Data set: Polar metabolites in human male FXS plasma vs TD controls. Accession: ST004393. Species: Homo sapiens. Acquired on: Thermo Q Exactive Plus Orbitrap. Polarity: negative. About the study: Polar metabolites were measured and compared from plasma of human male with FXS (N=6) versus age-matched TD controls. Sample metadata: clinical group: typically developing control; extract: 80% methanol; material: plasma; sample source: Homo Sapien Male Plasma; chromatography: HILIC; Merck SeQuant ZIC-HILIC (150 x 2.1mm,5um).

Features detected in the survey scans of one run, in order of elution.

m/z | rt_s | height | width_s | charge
152.001 | 500 | 5.4e5 | 34 | -
339.200 | 500 | 4.2e5 | 6 | 1
135.944 | 500 | 4.2e5 | 7 | -
78.965 | 500 | 4.0e5 | 75 | -
265.148 | 500 | 3.0e5 | 11 | -
191.019 | 500 | 2.7e5 | 13 | -
194.905 | 500 | 2.2e5 | 10 | -
168.029 | 500 | 2.0e5 | 6 | -
94.977 | 500 | 2.0e5 | 9 | -
137.939 | 500 | 2.0e5 | 6 | -
155.045 | 500 | 1.7e5 | 11 | -
293.045 | 500 | 1.5e5 | 3 | -
103.002 | 500 | 1.2e5 | 6 | -
431.001 | 500 | 1.2e5 | 5 | -
336.899 | 500 | 1.1e5 | 6 | -
299.025 | 500 | 1.0e5 | 4 | -
329.124 | 500 | 9.6e4 | 16 | -
306.077 | 500 | 7.5e4 | 10 | -
157.061 | 500 | 6.8e4 | 6 | -
463.056 | 500 | 6.5e4 | 6 | -
297.153 | 501 | 4.6e5 | 7 | 1
342.998 | 501 | 2.4e5 | 7 | -
305.099 | 501 | 2.2e5 | 5 | -
254.067 | 501 | 1.8e5 | 11 | -
454.045 | 501 | 1.7e5 | 12 | -
567.088 | 501 | 1.1e5 | 6 | -
497.083 | 501 | 9.2e4 | 6 | -
231.062 | 501 | 8.0e4 | 4 | -
250.039 | 501 | 7.4e4 | 16 | -
122.975 | 502 | 4.4e5 | 21 | -
475.100 | 502 | 2.6e5 | 11 | -
232.028 | 502 | 2.4e5 | 17 | -
208.028 | 502 | 1.2e5 | 13 | -
236.056 | 502 | 1.2e5 | 14 | -
157.086 | 502 | 1.1e5 | 17 | -
267.066 | 502 | 8.6e4 | 6 | -
94.981 | 503 | 3.1e5 | 4 | -
447.038 | 503 | 2.1e5 | 7 | -
269.116 | 503 | 1.0e5 | 4 | -
243.062 | 503 | 9.7e4 | 11 | -
247.083 | 503 | 8.4e4 | 7 | -
391.033 | 503 | 8.1e4 | 6 | -
509.094 | 504 | 7.1e4 | 9 | -
133.051 | 505 | 8.0e5 | 4 | -
159.067 | 505 | 7.8e5 | 8 | -
189.077 | 505 | 5.4e5 | 8 | -
157.122 | 505 | 5.0e5 | 91 | -
149.046 | 505 | 4.6e5 | 13 | -
223.073 | 505 | 1.7e5 | 2 | -
230.104 | 505 | 1.7e5 | 3 | -
240.089 | 505 | 1.2e5 | 6 | -
222.078 | 505 | 1.1e5 | 3 | -
82.945 | 505 | 9.7e4 | 13 | -
227.068 | 505 | 8.4e4 | 3 | -
249.089 | 505 | 8.1e4 | 3 | -
233.078 | 505 | 7.2e4 | 4 | -
545.105 | 505 | 2.9e5 | 9 | 1
255.100 | 505 | 1.3e5 | 7 | -
617.275 | 505 | 9.8e4 | 7 | -
94.976 | 506 | 1.7e5 | 7 | -
344.006 | 506 | 7.2e5 | 12 | 1
82.040 | 508 | 4.4e5 | 7 | -
290.929 | 508 | 2.4e5 | 6 | -
674.044 | 508 | 2.7e5 | 9 | -
163.061 | 509 | 8.1e5 | 10 | -
90.008 | 509 | 7.9e5 | 7 | -
82.028 | 509 | 7.8e5 | 13 | -
133.051 | 509 | 7.6e5 | 8 | -
92.024 | 509 | 7.3e5 | 8 | -
136.051 | 509 | 7.3e5 | 8 | -
147.067 | 509 | 6.2e5 | 8 | -
93.008 | 509 | 5.5e5 | 8 | -
201.088 | 509 | 4.9e5 | 16 | -
108.019 | 509 | 4.8e5 | 8 | -
111.019 | 509 | 4.3e5 | 81 | -
157.097 | 509 | 3.8e5 | 20 | -
146.071 | 509 | 3.5e5 | 8 | -
174.040 | 509 | 3.1e5 | 6 | -
291.120 | 509 | 2.9e5 | 10 | -
164.077 | 509 | 2.6e5 | 6 | -
173.082 | 509 | 2.6e5 | 10 | -
185.082 | 509 | 2.5e5 | 8 | -
225.089 | 509 | 2.3e5 | 6 | -
228.089 | 509 | 2.3e5 | 12 | -
97.180 | 509 | 2.1e5 | 8 | -
94.003 | 509 | 2.1e5 | 4 | -
135.030 | 509 | 2.0e5 | 8 | -
139.050 | 509 | 1.8e5 | 6 | -
123.044 | 509 | 1.8e5 | 7 | -
166.061 | 509 | 1.5e5 | 6 | -
291.062 | 509 | 7.1e5 | 17 | -
329.004 | 509 | 6.3e5 | 14 | -
337.021 | 509 | 5.6e5 | 13 | -
369.061 | 509 | 5.3e5 | 20 | -
332.038 | 509 | 4.1e5 | 14 | -
332.028 | 509 | 4.0e5 | 15 | -
291.137 | 509 | 4.0e5 | 4 | -
329.094 | 509 | 4.0e5 | 4 | -
328.837 | 509 | 3.5e5 | 16 | -
291.047 | 509 | 2.7e5 | 17 | -
329.218 | 509 | 2.6e5 | 6 | -
678.042 | 509 | 1.7e5 | 8 | -
352.015 | 509 | 1.1e5 | 7 | -
681.050 | 510 | 4.3e5 | 11 | -
329.221 | 510 | 3.7e5 | 17 | -
291.037 | 510 | 3.7e5 | 4 | -
328.998 | 510 | 3.0e5 | 12 | -
73.342 | 510 | 2.9e5 | 7 | -
462.068 | 510 | 2.7e5 | 7 | -
248.097 | 510 | 2.5e5 | 11 | -
495.553 | 510 | 2.2e5 | 10 | -
116.034 | 510 | 2.0e5 | 6 | -
80.120 | 510 | 1.6e5 | 7 | -
233.077 | 510 | 1.4e5 | 10 | -
228.042 | 510 | 1.3e5 | 14 | -
334.027 | 511 | 5.8e5 | 13 | -
662.070 | 511 | 5.3e5 | 10 | -
301.035 | 511 | 2.6e5 | 10 | -
329.532 | 512 | 5.3e5 | 8 | -
82.258 | 512 | 5.2e5 | 17 | -
159.113 | 512 | 5.0e5 | 14 | -
203.103 | 512 | 3.9e5 | 17 | -
269.009 | 512 | 3.8e5 | 13 | -
228.990 | 512 | 3.7e5 | 10 | -
329.068 | 512 | 3.6e5 | 7 | -
73.230 | 512 | 3.5e5 | 10 | -
164.938 | 512 | 3.3e5 | 16 | -
973.128 | 512 | 3.0e5 | 11 | -
286.061 | 512 | 1.7e5 | 8 | -
254.993 | 512 | 6.2e5 | 11 | -
244.001 | 512 | 4.7e5 | 10 | -
261.073 | 512 | 3.4e5 | 14 | -
289.068 | 512 | 3.3e5 | 11 | -
513.023 | 512 | 3.1e5 | 10 | -
256.014 | 512 | 3.1e5 | 13 | -
299.020 | 512 | 2.2e5 | 8 | -
627.114 | 512 | 1.8e5 | 6 | -
239.035 | 512 | 1.2e5 | 7 | -
72.771 | 513 | 6.2e5 | 17 | -
496.046 | 513 | 5.3e5 | 10 | 2
256.001 | 513 | 5.1e5 | 10 | -
123.042 | 513 | 5.0e5 | 16 | -
369.010 | 513 | 3.6e5 | 16 | -
168.006 | 513 | 3.3e5 | 13 | -
187.072 | 513 | 3.0e5 | 17 | -
505.039 | 513 | 3.0e5 | 8 | -
272.033 | 513 | 2.7e5 | 12 | -
229.084 | 513 | 2.4e5 | 10 | -
157.024 | 513 | 2.1e5 | 8 | -
77.296 | 513 | 2.0e5 | 16 | -
241.084 | 513 | 1.7e5 | 14 | -
651.080 | 513 | 8.4e5 | 7 | 2
348.004 | 513 | 4.1e5 | 8 | -
283.025 | 513 | 3.4e5 | 13 | -
661.567 | 513 | 3.1e5 | 9 | -
670.058 | 513 | 2.6e5 | 11 | -
667.058 | 513 | 2.3e5 | 10 | -
240.043 | 513 | 1.4e5 | 14 | -
226.974 | 513 | 1.2e5 | 8 | -
164.004 | 515 | 7.9e5 | 14 | -
145.037 | 515 | 7.1e5 | 17 | -
157.021 | 515 | 6.3e5 | 13 | -
200.995 | 515 | 5.5e5 | 10 | -
294.091 | 515 | 5.2e5 | 17 | -
621.121 | 515 | 4.0e5 | 12 | -
73.342 | 515 | 2.6e5 | 6 | -
86.023 | 515 | 2.4e5 | 4 | -
143.082 | 515 | 2.2e5 | 16 | -
291.105 | 515 | 6.4e5 | 16 | -
291.032 | 515 | 5.2e5 | 6 | -
290.923 | 515 | 3.9e5 | 18 | -
291.057 | 515 | 3.9e5 | 14 | -
257.022 | 515 | 2.2e5 | 10 | -
291.133 | 516 | 3.6e5 | 7 | -
329.090 | 516 | 2.8e5 | 6 | -
169.975 | 516 | 2.6e5 | 17 | -
290.920 | 516 | 2.6e5 | 10 | -
316.053 | 516 | 2.2e5 | 13 | -
285.041 | 516 | 1.7e5 | 8 | -
351.050 | 517 | 6.2e5 | 21 | -
108.019 | 517 | 3.0e5 | 6 | -
123.044 | 520 | 2.0e5 | 11 | -
447.038 | 520 | 1.4e5 | 6 | -
476.084 | 521 | 2.6e5 | 11 | -
291.037 | 521 | 1.6e5 | 6 | -
617.275 | 521 | 9.2e4 | 21 | -
151.062 | 522 | 2.0e5 | 10 | -
173.082 | 522 | 1.9e5 | 13 | -
154.061 | 522 | 1.1e5 | 17 | -
158.126 | 522 | 8.8e4 | 7 | -
84.942 | 522 | 8.1e4 | 13 | -
148.062 | 522 | 7.6e4 | 7 | -
122.035 | 523 | 6.7e5 | 16 | -
107.024 | 523 | 3.9e5 | 10 | -
504.126 | 523 | 1.8e5 | 11 | -
172.062 | 525 | 3.0e5 | 6 | -
86.023 | 525 | 2.1e5 | 7 | -
94.976 | 525 | 1.9e5 | 9 | -
119.060 | 525 | 1.4e5 | 9 | -
683.034 | 525 | 1.3e5 | 12 | -
122.975 | 525 | 1.0e5 | 13 | -
75.677 | 525 | 7.7e4 | 7 | -
608.136 | 525 | 1.7e5 | 13 | -
629.102 | 525 | 1.3e5 | 9 | 1
279.233 | 525 | 1.3e5 | 14 | -
603.260 | 525 | 7.7e4 | 13 | -
88.039 | 526 | 5.7e5 | 13 | -
318.049 | 526 | 2.3e5 | 14 | -
78.973 | 526 | 9.5e4 | 7 | -
685.033 | 526 | 8.6e4 | 14 | -
174.088 | 527 | 7.8e5 | 13 | -
607.133 | 527 | 6.9e5 | 14 | -
177.992 | 527 | 1.5e5 | 11 | -
357.997 | 527 | 1.3e5 | 11 | -
288.055 | 527 | 1.0e5 | 11 | -
164.071 | 527 | 9.1e4 | 17 | -
243.056 | 527 | 8.1e4 | 4 | -
271.044 | 527 | 6.5e4 | 6 | -
631.091 | 528 | 6.9e5 | 7 | 1
389.009 | 528 | 1.3e5 | 11 | -
239.105 | 528 | 8.2e4 | 9 | -
669.046 | 528 | 7.3e4 | 9 | -
393.019 | 528 | 6.9e4 | 11 | -
175.994 | 529 | 4.0e5 | 10 | -
133.050 | 529 | 3.4e5 | 6 | -
78.760 | 529 | 2.8e5 | 14 | -
176.992 | 529 | 1.5e5 | 14 | -
94.992 | 529 | 1.3e5 | 14 | -
201.077 | 529 | 1.1e5 | 6 | -
266.089 | 529 | 1.1e5 | 7 | -
137.071 | 529 | 7.1e4 | 7 | -
170.046 | 529 | 7.0e4 | 10 | -
271.052 | 529 | 2.7e5 | 11 | -
260.036 | 529 | 1.6e5 | 12 | -
315.026 | 530 | 6.8e5 | 14 | -
356.992 | 530 | 6.7e5 | 13 | -
94.976 | 530 | 1.6e5 | 6 | -
315.006 | 530 | 1.6e5 | 10 | -
136.043 | 530 | 1.6e5 | 14 | -
351.997 | 530 | 1.3e5 | 11 | -
151.039 | 530 | 1.3e5 | 17 | -
199.029 | 530 | 1.1e5 | 17 | -
132.085 | 530 | 9.3e4 | 7 | -
117.055 | 530 | 9.2e4 | 14 | -
181.071 | 530 | 8.4e4 | 10 | -
282.253 | 530 | 7.0e4 | 3 | -
315.012 | 530 | 1.7e5 | 13 | -
315.077 | 530 | 1.4e5 | 13 | -
74.992 | 532 | 1.3e5 | 23 | -
355.034 | 532 | 1.3e5 | 9 | -
667.060 | 532 | 9.3e4 | 17 | -
143.070 | 532 | 7.4e4 | 13 | -
240.000 | 532 | 6.9e4 | 13 | -
314.861 | 532 | 1.9e5 | 13 | -
315.001 | 532 | 1.5e5 | 5 | -
173.008 | 533 | 4.7e5 | 11 | -
97.181 | 533 | 8.3e4 | 17 | -
94.950 | 533 | 6.8e4 | 14 | -
224.023 | 533 | 3.9e5 | 10 | -
315.223 | 533 | 1.1e5 | 9 | -
314.984 | 534 | 1.3e5 | 7 | -
291.057 | 535 | 7.9e4 | 7 | -
94.991 | 536 | 1.2e5 | 7 | -
140.071 | 536 | 1.1e5 | 120 | -
89.036 | 536 | 1.1e5 | 21 | -
126.027 | 536 | 9.4e4 | 89 | -
494.552 | 536 | 9.0e4 | 6 | -
123.901 | 536 | 8.8e4 | 17 | -
139.039 | 536 | 6.7e4 | 11 | -
133.051 | 537 | 4.4e5 | 9 | -
188.057 | 537 | 1.5e5 | 4 | -
146.024 | 537 | 1.1e5 | 14 | -
348.998 | 538 | 2.7e5 | 9 | -
290.100 | 538 | 9.4e4 | 26 | -
291.032 | 538 | 7.5e4 | 9 | -
291.052 | 538 | 6.9e4 | 6 | -
147.029 | 539 | 8.3e5 | 7 | -
87.007 | 539 | 6.7e5 | 41 | -
494.050 | 539 | 1.5e5 | 7 | -
156.056 | 539 | 1.3e5 | 6 | -
173.496 | 539 | 1.3e5 | 11 | -
447.038 | 539 | 1.3e5 | 8 | -
505.040 | 539 | 1.1e5 | 7 | -
343.004 | 539 | 9.9e4 | 13 | -
159.113 | 539 | 8.1e4 | 11 | -
243.062 | 539 | 8.1e4 | 14 | -
141.066 | 539 | 6.8e4 | 10 | -
347.003 | 539 | 7.7e5 | 11 | -
678.040 | 539 | 8.9e4 | 13 | 1
670.058 | 539 | 8.2e4 | 4 | -
697.016 | 539 | 6.9e4 | 13 | -
674.034 | 539 | 6.7e4 | 10 | -
681.050 | 540 | 1.4e5 | 16 | -
298.156 | 540 | 8.5e4 | 16 | -
136.990 | 540 | 7.2e4 | 10 | -
339.200 | 540 | 3.4e5 | 19 | -
265.148 | 540 | 2.5e5 | 118 | 1
340.022 | 540 | 1.1e5 | 10 | -
122.024 | 542 | 8.4e5 | 11 | 1
195.050 | 542 | 1.3e5 | 68 | -
120.995 | 542 | 1.2e5 | 24 | -
172.997 | 542 | 1.1e5 | 10 | -
426.023 | 542 | 1.0e5 | 14 | -
126.055 | 542 | 9.8e4 | 128 | -
305.099 | 542 | 1.7e5 | 7 | -
312.172 | 542 | 1.6e5 | 17 | -
348.105 | 542 | 7.4e4 | 7 | -
135.944 | 543 | 6.9e5 | 13 | -
75.007 | 543 | 6.7e5 | 52 | -
112.039 | 543 | 6.5e5 | 11 | -
137.939 | 543 | 2.7e5 | 13 | -
175.024 | 543 | 2.4e5 | 13 | -
139.006 | 543 | 2.2e5 | 20 | -
300.005 | 543 | 1.7e5 | 14 | -
135.011 | 543 | 1.6e5 | 26 | -
251.003 | 543 | 1.6e5 | 7 | -
190.017 | 543 | 1.5e5 | 10 | -
177.040 | 543 | 1.3e5 | 27 | -
248.080 | 543 | 9.9e4 | 10 | -
253.032 | 543 | 9.6e4 | 9 | -
203.067 | 543 | 7.7e4 | 6 | -
258.921 | 543 | 6.7e4 | 105 | -
174.946 | 543 | 6.6e4 | 10 | -
328.981 | 543 | 9.0e4 | 7 | -
297.153 | 544 | 3.8e5 | 18 | -
396.865 | 544 | 1.1e5 | 12 | -
151.039 | 544 | 1.0e5 | 89 | -
388.892 | 544 | 1.0e5 | 10 | -
163.024 | 544 | 9.7e4 | 7 | -
118.021 | 544 | 8.5e4 | 17 | -
154.086 | 544 | 7.5e4 | 34 | -
137.071 | 544 | 6.5e4 | 7 | -
336.899 | 545 | 1.8e5 | 14 | 1
353.060 | 545 | 1.7e5 | 10 | 1
246.968 | 545 | 1.1e5 | 9 | -
340.203 | 545 | 7.6e4 | 19 | -
91.029 | 546 | 8.2e5 | 14 | -
122.035 | 546 | 8.0e5 | 7 | -
148.051 | 546 | 7.7e5 | 9 | -
157.051 | 546 | 6.4e5 | 14 | -
120.056 | 546 | 6.3e5 | 14 | -
92.024 | 546 | 6.1e5 | 16 | -
136.051 | 546 | 6.1e5 | 9 | -
133.051 | 546 | 5.9e5 | 6 | -
159.067 | 546 | 5.2e5 | 14 | -
108.019 | 546 | 4.3e5 | 6 | -
150.066 | 546 | 4.1e5 | 14 | -
175.062 | 546 | 3.9e5 | 9 | -
93.008 | 546 | 3.7e5 | 16 | -
124.050 | 546 | 3.6e5 | 10 | -
172.062 | 546 | 3.6e5 | 7 | -
162.066 | 546 | 3.3e5 | 14 | -
110.035 | 546 | 3.3e5 | 16 | -
82.040 | 546 | 3.1e5 | 16 | -
189.077 | 546 | 2.9e5 | 9 | -
187.062 | 546 | 2.8e5 | 10 | -
125.034 | 546 | 2.6e5 | 14 | -
202.073 | 546 | 2.6e5 | 14 | -
198.078 | 546 | 2.6e5 | 7 | -
160.051 | 546 | 2.5e5 | 9 | -
119.024 | 546 | 2.5e5 | 9 | -
177.077 | 546 | 2.2e5 | 14 | -
116.024 | 546 | 2.2e5 | 9 | -
158.046 | 546 | 2.2e5 | 10 | -
184.062 | 546 | 2.0e5 | 14 | -
133.040 | 546 | 2.0e5 | 14 | -
135.030 | 546 | 1.9e5 | 9 | -
150.030 | 546 | 1.8e5 | 6 | -
210.078 | 546 | 1.8e5 | 14 | -
138.066 | 546 | 1.7e5 | 14 | -
214.073 | 546 | 1.7e5 | 7 | -
213.089 | 546 | 1.6e5 | 9 | -
135.055 | 546 | 1.6e5 | 9 | -
152.046 | 546 | 1.6e5 | 7 | -
97.039 | 546 | 1.6e5 | 7 | -
211.073 | 546 | 1.5e5 | 6 | -
164.046 | 546 | 1.5e5 | 14 | -
94.003 | 546 | 1.5e5 | 9 | -
178.061 | 546 | 1.4e5 | 9 | -
166.061 | 546 | 1.4e5 | 7 | -
108.055 | 546 | 1.4e5 | 14 | -
119.060 | 546 | 1.3e5 | 9 | -
138.030 | 546 | 1.3e5 | 9 | -
76.003 | 546 | 1.3e5 | 4 | -
200.094 | 546 | 1.3e5 | 9 | -
212.094 | 546 | 1.2e5 | 14 | -
164.082 | 546 | 1.2e5 | 13 | -
158.035 | 546 | 1.2e5 | 7 | -
474.843 | 546 | 1.1e5 | 12 | -
162.077 | 546 | 1.1e5 | 14 | -
176.046 | 546 | 1.0e5 | 9 | -
118.004 | 546 | 9.8e4 | 6 | -
204.088 | 546 | 9.8e4 | 9 | -
135.066 | 546 | 9.7e4 | 9 | -
199.061 | 546 | 9.7e4 | 6 | -
199.073 | 546 | 9.7e4 | 6 | -
205.073 | 546 | 9.5e4 | 6 | -
137.023 | 546 | 9.3e4 | 79 | -
135.019 | 546 | 9.2e4 | 9 | -
324.946 | 546 | 8.8e4 | 8 | -
